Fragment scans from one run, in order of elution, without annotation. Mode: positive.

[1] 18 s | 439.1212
**above 33% of base peak** 439.1222
**8-33%** 366.4495; 136.0758; 84.0809; 70.0655
**below 8%** 425.0265; 173.7847; 129.1016; 64.9379

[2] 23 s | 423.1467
**above 33% of base peak** 423.1487
**8-33%** 129.1021; 110.0713; 84.0810; 70.0655
**below 8%** 314.3229; 136.0760; 130.0868; 120.0810; 96.0812

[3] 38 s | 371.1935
**above 33% of base peak** 371.1928
**8-33%** 187.1075; 84.0809; 70.0654
**below 8%** 197.1292; 129.1020; 129.0665; 105.0338; 86.0966; 72.0811

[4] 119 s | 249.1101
**above 33% of base peak** 249.1090
**8-33%** 192.9115; 120.0806; 84.9599; 84.0808
**below 8%** 220.9048; 210.9214

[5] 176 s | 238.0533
**above 33% of base peak** 238.0534
**8-33%** 126.0913; 83.0856
**below 8%** 180.1018; 179.0398; 110.0706; 95.0856; 55.0547

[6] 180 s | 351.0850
**above 33% of base peak** 351.0836
**8-33%** 263.7561; 178.9614; 147.1138; 136.0756; 134.0730; 86.0965; 84.0809; 70.0654

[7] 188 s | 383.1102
**above 33% of base peak** 383.1117
**8-33%** 347.9308; 303.1957; 131.0650; 121.0336; 86.0967; 84.0810; 72.0811

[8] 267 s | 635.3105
**above 33% of base peak** 367.1542; 349.1438; 180.1019
**8-33%** 510.2273; 456.2177; 331.1346; 242.0707; 224.0593
**below 8%** 385.1441; 254.0705

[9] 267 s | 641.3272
**above 33% of base peak** 337.1504; 224.0658; 212.0651
**8-33%** 355.1614; 349.1498; 315.1692
**below 8%** 641.3236; 578.4077; 562.8163; 180.1011

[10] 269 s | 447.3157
**above 33% of base peak** 447.3211
**8-33%** 269.1897
**below 8%** 329.3757; 251.1808; 165.8157; 153.0995; 117.1249; 69.9910

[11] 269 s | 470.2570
**above 33% of base peak** 465.2529; 447.2426
**8-33%** 429.2324
**below 8%** 457.1823; 398.4490; 294.3113; 154.9144; 83.9385; 50.9929

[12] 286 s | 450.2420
**above 33% of base peak** 450.2415
**8-33%** 370.6736; 325.1537; 174.1128; 128.1065
**below 8%** 406.2171; 335.3598; 192.2137; 152.0452; 80.0560

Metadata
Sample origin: Homo sapiens
Mass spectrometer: Q Exactive
Study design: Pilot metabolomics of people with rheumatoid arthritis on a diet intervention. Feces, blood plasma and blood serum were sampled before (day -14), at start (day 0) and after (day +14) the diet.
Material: feces
Treatment: Rox diet
Clinical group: rheumatoid arthritis
Dataset: Pilot Data - Human Rheumatoid arthritis
Tags: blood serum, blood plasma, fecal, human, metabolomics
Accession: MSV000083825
